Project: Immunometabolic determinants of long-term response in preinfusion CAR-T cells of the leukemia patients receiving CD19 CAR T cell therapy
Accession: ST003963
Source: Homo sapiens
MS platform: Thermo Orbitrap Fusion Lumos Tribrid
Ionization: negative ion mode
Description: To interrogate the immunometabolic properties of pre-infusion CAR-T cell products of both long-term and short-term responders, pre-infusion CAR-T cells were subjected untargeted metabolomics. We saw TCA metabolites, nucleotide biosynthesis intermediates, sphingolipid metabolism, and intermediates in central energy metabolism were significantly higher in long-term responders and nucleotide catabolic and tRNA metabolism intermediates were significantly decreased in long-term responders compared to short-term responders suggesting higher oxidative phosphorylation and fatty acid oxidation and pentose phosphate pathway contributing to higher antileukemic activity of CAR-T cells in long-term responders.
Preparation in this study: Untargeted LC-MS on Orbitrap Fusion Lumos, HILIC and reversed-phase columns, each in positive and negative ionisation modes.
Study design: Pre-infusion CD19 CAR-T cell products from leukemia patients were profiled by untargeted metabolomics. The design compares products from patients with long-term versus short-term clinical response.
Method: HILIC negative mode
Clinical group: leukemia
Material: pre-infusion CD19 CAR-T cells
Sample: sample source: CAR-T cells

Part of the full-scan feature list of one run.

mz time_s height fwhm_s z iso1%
201.686 116 8.1e4 3 - -
84.028 116 4.4e4 28 - -
113.994 117 8.3e4 3 - -
202.109 117 4.6e4 18 - -
202.044 117 4.5e4 6 - -
139.938 117 3.0e5 20 - -
136.948 117 1.8e5 79 - -
131.035 117 6.4e4 35 - -
164.021 117 6.1e4 34 - -
135.939 117 3.7e4 9 - -
164.951 117 3.6e4 61 - -
119.976 118 7.0e4 48 - -
272.883 118 5.8e4 5 - -
195.906 118 4.4e4 5 - -
135.940 118 3.8e4 5 - -
236.953 118 3.0e4 13 - -
112.982 119 5.3e4 4 - -
118.927 120 1.3e5 16 - -
113.994 120 8.8e4 3 - -
123.902 121 2.8e5 2 - -
98.949 121 5.8e4 99 - -
125.036 121 5.4e4 13 - -
112.989 121 1.2e5 4 - -
235.870 121 3.8e4 47 - -
258.921 121 3.3e4 65 - -
153.869 121 2.7e4 55 - -
162.956 122 8.4e4 79 - -
113.994 122 7.9e4 2 - -
202.039 122 6.7e4 5 - -
115.040 122 3.1e5 9 - -
94.981 123 2.3e5 5 - -
125.929 123 5.6e4 112 - -
178.292 123 4.2e4 7 - -
85.007 123 3.6e4 4 - -
123.902 123 2.8e5 7 - -
88.015 125 4.3e4 11 - -
116.934 126 2.8e5 2 - -
201.684 126 8.7e4 3 - -
248.080 126 2.7e4 18 - -
112.999 126 2.8e5 13 - -
139.938 126 2.6e5 13 - -
112.990 126 1.1e5 17 - -
135.948 126 7.9e4 21 - -
94.981 127 2.4e5 9 - -
144.992 127 2.7e4 67 - -
88.015 128 3.9e4 5 - -
118.927 129 1.2e5 71 - -
265.148 129 4.2e4 126 - -
112.983 130 7.7e4 17 - -
85.007 130 4.2e4 5 - -
137.945 130 3.4e4 18 - -
202.044 130 4.6e4 6 - -
254.961 131 3.0e4 27 - -
111.031 131 2.7e4 101 - -
112.990 131 1.8e5 11 - -
72.993 132 2.8e5 20 - -
135.950 132 7.5e4 26 - -
118.005 132 7.0e4 130 - -
158.946 132 6.0e4 27 - -
339.927 132 2.9e4 37 - -
135.940 132 2.9e4 7 - -
236.953 132 2.8e4 5 - -
195.906 132 2.7e4 14 - -
134.865 132 2.7e4 17 - -
116.934 133 3.1e5 7 - -
201.686 133 9.0e4 7 - -
202.049 133 8.4e4 5 - -
215.042 133 2.8e4 10 - -
179.054 133 5.0e4 30 - -
202.112 133 3.1e4 6 - -
115.040 135 2.9e5 12 - -
94.981 135 2.4e5 15 - -
113.994 135 9.2e4 13 - -
202.061 135 1.9e5 17 - -
116.934 136 2.9e5 5 - -
123.902 136 2.6e5 11 - -
86.000 137 5.0e4 125 - -
112.023 137 1.8e5 4 - -
227.092 137 3.7e4 39 - -
111.017 137 3.2e4 2 - -
268.130 137 2.8e4 4 - -
143.036 138 3.4e4 5 - -
288.024 138 3.0e4 19 - -
89.814 138 3.5e4 16 - -
85.007 138 3.5e4 4 - -
202.096 139 1.8e5 10 - -
112.989 139 1.4e5 9 - -
202.099 139 1.3e5 9 - -
112.990 139 1.3e5 14 - -
158.945 139 5.1e4 6 - -
193.023 139 2.9e4 9 - -
98.025 139 1.9e5 36 - -
316.890 139 3.0e4 28 - -
201.682 140 7.4e4 8 - -
279.979 140 3.6e4 12 - -
243.160 141 5.4e4 153 - -
272.883 141 3.6e4 15 - -
236.953 141 2.7e4 9 - -
123.902 142 2.7e5 3 - -
203.973 142 4.3e4 203 - -
147.030 142 3.1e4 28 - -
116.934 142 2.9e5 4 - -
139.938 142 2.5e5 35 - -
114.020 142 1.4e5 306 - -
113.994 142 8.6e4 11 - -
180.034 142 2.8e4 62 - -
88.015 143 3.0e4 5 - -
146.966 143 2.7e5 98 - -
123.902 144 2.4e5 45 - -
93.009 146 2.8e5 17 - -
202.057 146 1.1e5 9 - -
168.067 146 4.8e4 43 - -
88.015 146 3.2e4 6 - -
115.040 147 3.1e5 2 - -
135.951 148 5.4e4 31 - -
112.999 148 2.6e5 4 - -
112.990 148 1.4e5 4 - -
208.047 148 6.8e4 26 - -
158.947 148 3.2e4 10 - -
202.061 149 1.8e5 6 - -
113.994 149 7.5e4 6 - -
112.981 150 5.5e4 3 - -
201.686 150 1.0e5 12 - -
202.045 150 7.5e4 8 - -
260.997 150 2.8e4 35 - -
121.030 151 3.0e5 6 - -
94.981 151 2.2e5 11 - -
202.049 151 5.8e4 6 - -
154.026 151 2.7e4 159 - -
112.999 151 2.9e5 10 - -
116.934 151 2.8e5 4 - -
98.025 152 1.8e5 4 - -
241.083 152 6.2e4 17 - -
93.009 153 2.7e5 4 - -
215.051 153 4.0e4 181 - -
112.990 154 1.5e5 5 - -
202.102 154 8.5e4 8 - -
158.946 154 5.3e4 34 - -
135.950 154 5.2e4 4 - -
135.951 154 3.3e4 6 - -
80.918 154 2.7e4 4 - -
202.476 156 5.5e4 15 - -
93.009 156 3.0e5 5 - -
202.061 157 2.4e5 11 - -
182.009 157 3.1e4 139 - -
180.842 158 4.1e4 36 - -
167.852 158 6.4e4 39 - -
98.025 159 1.8e5 9 - -
178.844 159 3.7e4 28 - -
112.981 160 5.7e4 3 - -
272.883 160 3.1e4 13 - -
116.934 161 2.8e5 8 - -
171.848 161 3.7e4 26 - -
178.815 161 2.8e4 35 - -
169.850 162 8.6e4 44 - -
353.049 162 5.9e4 41 - -
288.024 162 2.7e4 13 - -
112.989 162 1.5e5 3 - -
113.994 162 8.6e4 12 - -
202.036 162 3.6e4 14 - -
112.999 163 2.7e5 7 - -
135.950 163 5.6e4 16 - -
202.115 163 4.9e4 13 - -
80.919 163 4.2e4 15 - -
80.918 163 4.1e4 13 - -
85.007 163 3.8e4 4 - -
141.914 163 2.8e4 47 - -
202.058 164 1.1e5 7 - -
208.934 164 4.6e4 103 - -
158.945 164 4.6e4 11 - -
235.954 165 3.3e4 62 - -
288.002 166 7.0e4 7 - -
232.979 166 2.9e4 4 - -
121.030 166 3.0e5 7 - -
116.934 166 2.8e5 4 - -
202.045 166 5.9e4 9 - -
342.967 166 2.8e4 41 - -
112.983 168 5.1e4 10 - -
112.999 168 2.7e5 7 - -
158.946 168 5.0e4 11 - -
113.994 169 7.9e4 6 - -
121.029 170 3.1e5 6 - -
202.106 170 5.3e4 27 - -
85.007 171 3.8e4 7 - -
98.025 172 1.6e5 11 - -
165.019 172 1.6e5 143 - -
202.058 172 1.6e5 5 - -
201.352 172 6.1e4 14 - -
202.809 172 6.0e4 6 - -
72.993 173 2.8e5 173 - -
78.921 173 3.5e4 8 - -
139.938 173 1.8e5 59 - -
202.051 174 7.1e4 3 - -
112.991 175 6.9e4 3 - -
113.994 175 6.1e4 4 - -
121.030 176 2.8e5 3 - -
202.118 176 3.5e4 4 - -
112.981 176 5.3e4 7 - -
112.982 177 5.1e4 4 - -
202.112 178 3.4e4 6 - -
201.682 179 7.5e4 4 - -
217.012 180 5.1e4 187 - -
94.981 180 2.3e5 23 - -
285.888 180 3.1e4 21 - -
129.056 181 2.9e5 14 - -
89.814 181 3.2e4 21 - -
121.029 181 2.9e5 2 - -
135.950 181 4.0e4 7 - -
158.945 181 3.7e4 9 - -
80.918 181 2.9e4 4 - -
301.888 181 2.7e4 23 - -
116.934 182 3.0e5 14 - -
102.028 182 3.0e4 74 - -
202.061 182 1.6e5 9 - -
93.009 183 3.1e5 36 - -
121.029 184 3.1e5 3 - -
202.475 184 8.2e4 10 - -
186.077 184 3.9e4 182 - -
206.155 184 3.2e4 112 - -
112.999 185 2.9e5 11 - -
251.148 185 3.4e4 116 - -
202.116 185 2.9e4 19 - -
201.682 186 6.3e4 4 - -
93.035 186 2.9e4 60 - -
202.037 186 4.3e4 9 - -
80.919 188 2.8e4 12 - -
135.950 188 4.3e4 16 - -
201.686 189 8.8e4 11 - -
241.996 190 2.7e4 19 - -
202.099 190 1.3e5 7 - -
178.292 190 4.2e4 18 - -
94.981 191 2.3e5 3 - -
202.057 191 1.6e5 7 - -
201.071 192 7.2e4 17 - -
186.113 192 4.9e4 118 - -
202.473 193 8.7e4 5 - -
135.948 193 4.5e4 21 - -
202.044 194 6.6e4 2 - -
180.042 194 2.7e4 133 - -
102.010 195 8.4e4 188 - -
215.129 195 3.2e4 161 - -
116.934 197 2.3e5 11 - -
122.084 197 1.8e5 7 - -
85.007 197 3.7e4 5 - -
93.009 198 2.6e5 7 - -
202.112 198 4.5e4 6 - -
201.681 201 5.3e4 6 - -
87.009 202 3.1e5 21 - -
121.029 202 3.0e5 10 - -
281.983 202 3.8e4 36 - -
79.957 202 3.0e4 73 - -
215.015 202 1.3e5 189 - -
191.108 202 5.5e4 185 - -
202.049 203 8.8e4 4 - -
122.976 204 2.8e5 81 - -
202.061 204 1.8e5 20 - -
202.045 204 5.7e4 4 - -
157.026 204 2.7e4 65 - -
112.999 205 2.6e5 4 1 5
135.950 205 3.5e4 6 - -
305.987 206 2.9e4 114 - -
131.035 209 6.8e4 77 - -
156.999 209 4.4e4 187 - -
310.141 209 4.2e4 53 - -
351.112 209 3.2e4 104 - -
222.077 209 2.8e4 102 - -
94.981 210 2.8e5 24 - -
300.968 210 3.9e4 37 - -
258.921 210 3.9e4 37 - -
257.139 210 3.4e4 187 - -
339.927 212 3.8e4 41 - -
202.475 213 1.0e5 9 - -
135.950 213 2.9e4 12 - -
202.056 213 1.4e5 6 - -
202.099 213 1.3e5 26 - -
165.056 213 2.8e4 112 - -
202.047 214 9.0e4 4 - -
271.119 214 3.5e4 85 - -
195.139 214 2.8e4 109 - -
220.147 214 4.6e4 74 - -
277.184 214 3.9e4 70 - -
117.929 215 2.5e5 6 - -
336.899 215 3.9e4 56 - -
125.900 215 3.8e4 10 - -
213.113 215 3.2e4 94 - -
93.009 216 2.9e5 22 - -
143.071 216 1.7e5 277 - -
178.291 216 4.2e4 3 - -
202.106 217 5.8e4 17 - -
129.056 217 3.0e5 28 - -
268.130 217 3.8e4 79 - -
202.093 218 3.0e5 34 - -
257.939 218 5.0e4 52 - -
333.003 218 4.5e4 33 - -
89.814 218 4.0e4 54 - -
113.994 218 3.8e4 5 - -
291.200 218 2.9e4 95 - -
312.172 218 2.8e4 89 - -
199.062 218 2.7e4 86 - -
242.103 219 6.7e4 90 - -
135.950 219 3.1e4 11 - -
198.955 219 8.7e4 42 - -
92.059 220 1.6e5 53 - -
224.093 220 3.7e4 108 - -
163.040 220 3.7e4 79 - -
112.999 220 3.0e5 19 - -
88.015 220 3.0e4 16 - -
121.029 221 3.1e5 7 - -
202.047 221 7.5e4 7 - -
113.994 221 4.5e4 24 - -
137.991 221 3.0e4 52 - -
276.931 222 4.5e4 37 - -
138.988 222 9.5e4 56 - -
202.102 222 8.7e4 5 - -
121.030 223 3.0e5 3 - -
180.030 223 4.3e4 49 - -
243.124 223 3.1e4 81 - -
135.950 223 3.0e4 14 - -
223.028 223 2.7e4 122 - -
352.213 224 3.2e4 85 - -
237.109 224 2.7e4 37 - -
202.054 226 1.1e5 8 - -
202.112 226 3.7e4 11 - -
202.035 226 4.0e4 7 - -
87.009 227 3.1e5 12 - -
93.009 227 2.5e5 20 - -
116.025 227 2.1e5 125 - -
202.472 227 8.0e4 12 - -
125.900 227 2.9e4 35 - -
299.150 227 2.8e4 94 - -
94.981 228 3.0e5 13 - -
202.058 228 1.4e5 4 - -
126.056 228 3.6e4 94 - -
157.051 229 9.2e4 256 - -
222.158 229 3.2e4 84 - -
187.134 229 3.1e4 110 - -
121.029 230 2.9e5 7 - -
267.090 230 1.2e5 118 - -
201.684 230 1.0e5 17 - -
87.045 230 4.8e4 114 - -
309.171 230 4.5e4 56 - -
208.984 230 3.8e4 125 - -
227.092 230 3.8e4 117 - -
105.017 230 3.6e4 11 - -
129.056 230 3.1e5 147 - -
317.160 230 2.9e4 98 - -
285.207 230 2.7e4 122 - -
121.030 231 2.9e5 5 - -
97.041 232 4.9e4 164 - -
175.981 232 3.2e4 64 - -
142.020 234 3.0e4 190 - -
202.058 234 1.8e5 8 - -
171.078 234 5.4e4 172 - -
133.051 234 5.3e4 169 - -
138.941 234 3.0e4 40 - -
177.021 234 3.0e4 76 - -
135.031 235 1.9e5 3 - -
265.075 235 1.6e5 188 - -
295.085 235 3.1e4 82 - -
88.015 235 2.9e4 14 - -
202.045 235 5.4e4 8 - -
202.109 235 4.5e4 9 - -
241.144 235 3.4e4 196 - -
202.119 235 3.0e4 8 - -
237.109 235 2.7e4 39 - -
202.055 236 9.1e4 4 - -
112.999 238 2.7e5 5 - -
112.991 239 5.1e4 6 - -
229.969 240 3.1e4 47 - -
115.040 240 3.0e5 6 - -
94.981 241 2.9e5 46 - -
235.121 241 5.0e4 85 - -
474.964 241 7.2e4 179 - -
148.040 241 3.5e4 34 - -
202.061 242 2.3e5 7 - -
202.029 242 2.9e4 4 - -
139.040 242 2.8e4 190 - -
202.476 243 6.4e4 9 - -
202.099 245 1.2e5 5 - -
118.918 247 8.1e4 39 - -
116.934 247 7.3e4 5 - -
85.006 247 3.6e4 14 - -
113.994 247 3.3e4 6 - -
255.197 247 4.9e4 55 - -
146.025 247 4.5e4 90 - -
115.040 248 2.9e5 3 - -
291.989 248 2.6e5 49 - -
232.975 248 8.6e4 69 - -
202.037 248 3.5e4 9 - -
307.061 248 3.5e4 12 - -
243.968 248 3.0e4 32 - -
267.934 249 4.3e4 47 - -
116.934 249 7.8e4 3 - -
178.292 249 4.1e4 4 - -
121.029 250 2.9e5 12 - -
240.970 250 2.6e5 39 - -
221.155 250 1.7e5 118 - -
244.965 250 9.3e4 37 - -
231.978 250 4.2e4 47 - -
299.259 250 2.9e4 97 - -
